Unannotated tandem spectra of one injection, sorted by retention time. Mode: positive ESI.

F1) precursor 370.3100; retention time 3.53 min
# MZ|rel. int.
289.1246|2
292.2269|2
294.2224|8
310.2627|15
312.2750|7
327.3217|2
332.3810|2
334.2397|100
335.2599|5
338.4138|4
352.2831|15
353.2395|11

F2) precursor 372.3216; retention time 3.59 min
# MZ|rel. int.
94.9017|2
115.0939|5
118.0921|2
128.9547|5
143.9735|3
154.8275|3
186.0576|10
245.8798|3
300.1423|3
308.3182|3
318.2249|4
325.0704|5
334.2353|62
336.1927|4
336.2511|13
343.0806|80
354.2050|10
358.1044|100

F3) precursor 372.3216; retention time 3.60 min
# MZ|rel. int.
186.2224|4
189.1638|5
235.1380|3
259.2796|5
276.3143|7
285.0060|4
295.1414|4
296.2868|23
302.3745|2
312.2446|7
313.1942|4
314.3549|9
316.2039|3
318.1954|4
329.1739|6
334.2662|100
335.1384|5
336.2350|41
337.2395|4
340.2487|11
344.3485|2
354.1886|41
355.2039|23

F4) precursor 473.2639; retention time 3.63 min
# MZ|rel. int.
255.9004|8
283.7549|7
336.3246|10
353.2992|10
358.7269|9
370.0677|6
377.1458|6
388.0593|10
401.0640|6
409.2357|27
410.2448|17
413.1318|68
414.1703|19
415.2159|31
417.1888|11
419.4268|5
425.3132|43
427.3554|5
430.3140|6
431.2992|9
437.0945|38
438.2196|9
441.2022|14
443.0771|6
454.1899|8
455.1900|70
456.2509|17
467.3603|100

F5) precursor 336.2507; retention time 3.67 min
# MZ|rel. int.
197.0741|6
215.1508|48
223.0930|3
224.1510|9
225.1358|7
234.2196|4
260.2076|4
272.1752|4
276.2091|16
290.2865|8
291.2473|5
294.1940|8
300.2539|9
301.2846|8
304.2358|14
317.0905|7
318.2087|100
319.1895|48

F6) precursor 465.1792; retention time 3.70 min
# MZ|rel. int.
331.1548|4
377.0831|3
387.1612|66
408.2594|4
409.1131|41
433.1298|100
433.7893|3

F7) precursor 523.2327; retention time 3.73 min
# MZ|rel. int.
239.2466|2
256.0244|25
257.9063|6
266.2379|2
419.0076|2
433.3557|2
438.2486|3
443.2506|6
447.3786|17
463.0916|27
465.1471|100
466.1801|3
467.2303|5
479.2697|2
481.2923|2
485.3279|3
487.2490|4
490.1438|3
491.3106|16
504.5798|6
505.2331|35
506.1103|22

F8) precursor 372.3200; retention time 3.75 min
# MZ|rel. int.
115.0935|10
130.9012|4
159.1194|5
167.1892|5
186.0580|23
187.1512|7
192.1727|5
240.1512|11
282.8634|5
285.1500|4
318.2299|13
334.2349|100
336.1950|11
336.2519|27
343.0814|8
354.2039|21
358.0984|6
361.3837|4

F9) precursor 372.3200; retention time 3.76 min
# MZ|rel. int.
213.7722|4
232.1778|3
240.1133|13
256.0059|6
260.2350|3
269.2068|4
271.1337|4
284.0874|4
287.1199|6
296.2558|9
309.1628|3
310.1973|3
312.1730|7
313.2412|4
314.2288|6
316.2533|4
318.2252|4
327.3829|6
329.2541|5
330.1770|5
331.1622|3
334.2263|100
336.2804|23
340.3062|22
344.2149|3
354.2647|42
355.2224|37
356.0963|4

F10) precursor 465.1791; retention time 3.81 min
# MZ|rel. int.
331.1245|4
377.0878|2
387.2016|65
408.2295|3
409.1348|36
433.1443|100
433.7651|2

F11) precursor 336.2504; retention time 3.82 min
# MZ|rel. int.
197.0954|23
206.2311|4
276.2824|9
290.2651|4
292.2883|4
293.2450|5
300.3239|5
301.2561|8
304.2819|20
317.2022|16
318.2069|100
319.1638|36

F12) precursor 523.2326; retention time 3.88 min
# MZ|rel. int.
137.0302|4
211.1658|4
256.1094|16
257.9875|9
268.1636|2
309.0564|2
335.2069|3
352.2917|2
403.2485|3
416.3306|2
423.2332|2
438.1952|4
443.2935|4
447.3523|3
448.2678|3
449.2268|4
461.1857|4
463.1103|19
465.1534|100
479.2793|6
481.2746|4
487.3318|4
491.2615|8
504.3363|2
505.2704|29
506.2506|24
514.9538|7
517.3519|3

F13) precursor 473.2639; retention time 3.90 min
# MZ|rel. int.
353.2730|3
357.3327|4
360.2864|4
361.2895|3
374.9737|6
409.1599|13
410.1005|4
412.2735|5
413.1104|32
414.1092|6
415.2610|12
417.2798|3
419.9197|7
425.3732|48
426.6768|4
427.3682|9
428.4170|5
429.6924|3
437.1663|9
438.1550|5
441.3168|8
454.2246|8
455.2476|20
456.2335|4
461.9043|10
464.7858|7
467.4046|100
468.3062|3

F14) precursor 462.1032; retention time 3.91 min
# MZ|rel. int.
101.0596|2
256.0151|10
257.0188|2
258.0122|14
340.0541|3
424.1304|35
425.1335|18
426.1277|73
444.0932|2
462.1042|100

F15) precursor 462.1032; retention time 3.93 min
# MZ|rel. int.
256.0052|7
257.9782|12
405.1836|4
416.2597|2
424.1396|46
425.2008|24
426.1098|100
444.1255|4

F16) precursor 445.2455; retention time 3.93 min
# MZ|rel. int.
93.9413|11
95.0700|10
102.0733|9
111.9641|11
115.1178|10
122.0672|12
133.0858|22
140.0077|12
145.1039|17
165.0918|14
194.0989|10
226.2302|12
234.1920|12
253.1960|24
271.2062|100
300.1432|26
313.1679|12
315.1775|19
316.1840|35
445.2424|94

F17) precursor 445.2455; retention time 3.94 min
# MZ|rel. int.
253.1820|3
271.2346|13
301.2364|3
355.3348|4
357.2286|3
362.7882|3
382.2143|2
385.1909|4
387.1138|6
389.0887|2
399.2491|5
400.8971|4
409.1931|10
410.1562|2
427.2599|50
428.3069|100
429.1642|19
436.8804|3

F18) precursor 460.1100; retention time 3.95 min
# MZ|rel. int.
256.0153|12
338.0571|2
424.1303|63
442.0969|1
460.1066|100

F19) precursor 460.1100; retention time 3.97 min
# MZ|rel. int.
255.9854|14
415.1609|6
424.0638|100
424.7717|2
442.1192|2

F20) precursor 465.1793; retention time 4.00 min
# MZ|rel. int.
331.1007|4
377.1299|2
387.1969|63
408.2460|3
409.1129|44
426.1434|5
427.1183|2
428.1239|3
433.1328|100

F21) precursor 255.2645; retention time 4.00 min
# MZ|rel. int.
115.0724|100
255.2650|12

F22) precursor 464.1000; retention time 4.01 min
# MZ|rel. int.
101.0597|1
256.0150|1
257.0180|1
258.0121|9
259.0160|2
260.0090|3
275.0080|4
340.0537|1
351.0389|1
407.1021|4
408.1052|3
425.1334|9
426.1277|38
427.1301|19
428.1248|21
446.0906|1
464.1010|100

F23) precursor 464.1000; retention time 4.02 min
# MZ|rel. int.
258.0316|8
259.0747|2
260.0572|4
407.1037|100
408.1108|99
425.1499|9
426.1510|65
427.1414|26
428.1469|37
446.2750|7
447.2309|12

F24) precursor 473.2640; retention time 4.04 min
# MZ|rel. int.
127.1636|3
251.8650|2
295.9925|4
358.2155|2
360.2274|5
388.1124|3
403.1065|3
413.2496|9
419.6969|4
425.3637|55
425.9860|3
427.3879|3
432.1967|2
438.1588|12
441.4828|2
454.5016|4
455.2223|10
456.2400|5
465.3197|3
467.4102|100

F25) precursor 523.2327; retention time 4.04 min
# MZ|rel. int.
128.9160|16
171.1630|16
188.9046|17
189.0078|16
204.8500|18
206.0214|39
206.1807|16
220.0796|18
245.0941|19
247.9675|16
256.0146|100
259.7841|17
377.0891|21
378.0157|17
387.1956|30
433.1518|27
443.2247|27
450.1086|83
463.1729|48
465.1778|39
471.8212|16
506.1739|45

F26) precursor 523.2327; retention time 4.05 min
# MZ|rel. int.
238.2245|2
255.9749|4
258.1016|4
432.8143|3
438.2314|3
447.4609|2
463.1682|23
464.4644|5
465.1506|100
479.2140|3
480.0870|3
481.0199|3
487.3006|6
490.7021|3
491.3979|3
497.3994|2
505.1447|12
506.2235|67
506.9338|3
514.8859|4

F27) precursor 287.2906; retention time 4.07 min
# MZ|rel. int.
104.0875|10
128.0706|13
147.0864|100
148.0695|2
269.0933|6

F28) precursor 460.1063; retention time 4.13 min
# MZ|rel. int.
119.0690|4
256.0679|3
281.0883|2
295.0455|3
397.2101|3
415.1582|100
424.0984|27
425.1110|3

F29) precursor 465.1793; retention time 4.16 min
# MZ|rel. int.
331.1368|4
377.1151|3
387.1772|63
387.8216|2
408.3034|4
409.1225|42
433.1228|100
433.7469|2

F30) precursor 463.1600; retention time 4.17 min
# MZ|rel. int.
275.0081|13
351.0396|20
407.1021|100
426.1278|3
463.1655|34

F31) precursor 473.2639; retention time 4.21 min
# MZ|rel. int.
271.1830|3
284.9645|4
347.2488|3
350.0808|5
360.2755|3
365.2734|4
373.2719|2
382.9845|3
389.2708|3
409.3822|3
412.1063|4
414.2851|2
415.2034|14
417.1083|4
425.2886|21
426.0168|26
431.0013|4
431.6998|3
436.1726|2
441.4016|4
450.1783|4
452.7840|3
455.3149|13
456.2713|4
462.4312|3
463.8610|5
467.3921|100
468.0976|5

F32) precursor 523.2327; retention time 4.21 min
# MZ|rel. int.
463.1592|10
465.1038|100
465.7993|5
479.1857|3
491.3896|4
505.3047|5
506.3163|5
513.7077|3
514.7979|2

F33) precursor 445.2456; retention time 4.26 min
# MZ|rel. int.
205.2431|3
295.2175|3
315.2653|3
333.1310|4
338.2126|2
341.0894|3
355.3828|3
359.9536|5
385.0427|13
387.1992|2
399.1863|2
401.1118|5
403.2867|4
409.0849|4
413.3564|7
426.3912|4
427.2968|60
428.2683|100
428.9879|20
436.7758|8

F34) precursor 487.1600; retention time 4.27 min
# MZ|rel. int.
375.1361|30
401.3448|20
427.0671|43
429.1707|24
431.1879|100
439.8886|67
455.1827|45
468.2636|36
469.2179|55
481.9874|22

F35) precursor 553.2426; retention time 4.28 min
# MZ|rel. int.
257.9281|8
465.1192|3
466.2404|5
492.9765|7
495.1399|100
505.4539|3
521.0416|3
534.2971|2
535.2343|11
544.7845|4

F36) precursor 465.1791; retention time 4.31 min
# MZ|rel. int.
331.0919|4
377.0593|3
387.1248|61
408.2712|3
409.0894|60
433.1128|100

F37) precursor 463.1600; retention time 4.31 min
# MZ|rel. int.
275.0081|12
351.0397|21
407.1021|100
463.1645|27

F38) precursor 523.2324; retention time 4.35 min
# MZ|rel. int.
255.9709|10
463.1863|8
465.1140|100
467.3159|3
487.1717|3
494.8965|3
505.3120|14
506.2839|2
521.3568|3

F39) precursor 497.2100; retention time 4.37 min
# MZ|rel. int.
97.0047|17
101.0596|3
117.0098|3
149.0363|6
167.0468|9
181.0262|4
189.0311|19
195.0420|4
197.0575|49
241.0626|13
245.0938|100
301.1562|36
313.1201|3
314.1239|4
363.1572|2
369.1826|3
370.1860|10
371.1888|4
391.1069|7
401.2088|53
409.1175|4
417.1588|2
419.2196|16
439.1273|2
440.1317|12
441.1347|7
447.1695|12

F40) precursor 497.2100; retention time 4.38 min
# MZ|rel. int.
197.0451|13
301.1455|2
371.2595|2
401.2218|41
419.2176|100
440.1294|8
441.1487|13
447.1463|21
454.9919|2
465.1630|53
479.1829|24

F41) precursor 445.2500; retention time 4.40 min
# MZ|rel. int.
177.2072|8
221.0536|7
243.0687|10
257.1062|9
261.0657|13
273.1959|9
286.0271|15
333.0725|11
340.2109|9
347.3871|12
356.8953|17
363.0615|29
373.2827|15
384.2531|9
385.1524|60
387.0863|41
388.1213|8
389.2591|13
398.3504|8
407.0014|27
408.1130|13
409.0903|63
410.4731|16
413.1138|38
417.4439|44
426.6569|8
427.4923|100
429.1959|50

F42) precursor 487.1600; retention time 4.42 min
# MZ|rel. int.
375.1027|8
431.3156|21
439.9746|100
469.4792|13
476.4456|20
482.0398|24

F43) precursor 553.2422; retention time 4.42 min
# MZ|rel. int.
256.0150|32
257.0185|17
258.0119|100
439.1298|4
495.1908|8
535.2527|4

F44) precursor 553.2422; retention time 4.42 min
# MZ|rel. int.
256.1091|8
257.0482|4
257.9932|32
465.2615|6
466.3161|8
493.1811|3
495.1878|100
497.2258|2
534.2738|9
535.3591|28
544.2039|6
544.9531|2

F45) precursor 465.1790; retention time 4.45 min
# MZ|rel. int.
331.1335|4
377.1010|2
387.1721|65
408.1850|6
409.1152|29
433.1238|100
433.7553|2

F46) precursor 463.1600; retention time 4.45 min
# MZ|rel. int.
275.0079|10
351.0395|22
407.1019|100
463.1643|22

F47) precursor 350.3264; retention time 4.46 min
# MZ|rel. int.
91.0639|11
108.0656|27
171.0868|3
218.1282|2
243.2406|100
318.2867|21

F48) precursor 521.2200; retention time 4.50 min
# MZ|rel. int.
165.1820|12
291.2275|8
392.1643|15
401.2625|27
409.2407|8
431.3178|8
434.1624|42
436.1869|21
444.3241|10
445.2943|9
449.2166|9
452.1233|9
461.0204|39
462.0282|21
463.3456|14
464.1906|13
465.2048|43
469.4450|39
473.1385|21
474.3407|9
476.8434|9
485.2379|40
489.2851|25
501.7370|9
503.2975|100
504.3066|60
513.0685|9
515.4466|23

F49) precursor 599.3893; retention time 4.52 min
# MZ|rel. int.
158.9879|3
166.0932|4
184.1387|62
202.1310|2
216.0867|41
298.1478|100
302.1638|16
385.2224|23
459.2509|7
467.3394|21
499.2779|50
500.3637|2
539.1435|5
581.3201|3

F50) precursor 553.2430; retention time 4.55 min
# MZ|rel. int.
119.8395|5
166.1288|5
179.9576|4
249.9186|5
256.0144|32
257.0185|14
258.0119|100
369.1818|17
387.1839|5
439.1271|35
464.8433|5
495.1902|95
537.0820|6

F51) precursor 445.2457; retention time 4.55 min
# MZ|rel. int.
109.1186|7
159.0157|11
163.0516|13
177.2072|13
210.9504|7
239.0939|5
267.0793|7
305.1282|14
317.3672|16
333.3316|15
341.1164|16
357.2209|11
360.2704|8
362.9608|15
363.9700|8
371.1065|14
377.3945|9
384.1361|16
385.0771|15
387.2919|42
389.1740|54
398.1046|28
404.1448|14
413.2157|15
427.3052|52
428.3063|25
429.1697|100
436.8285|85

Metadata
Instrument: LTQ Velos ETD
Method: lipidomics LC-MS/MS positive mode
Run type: pooled QC
Data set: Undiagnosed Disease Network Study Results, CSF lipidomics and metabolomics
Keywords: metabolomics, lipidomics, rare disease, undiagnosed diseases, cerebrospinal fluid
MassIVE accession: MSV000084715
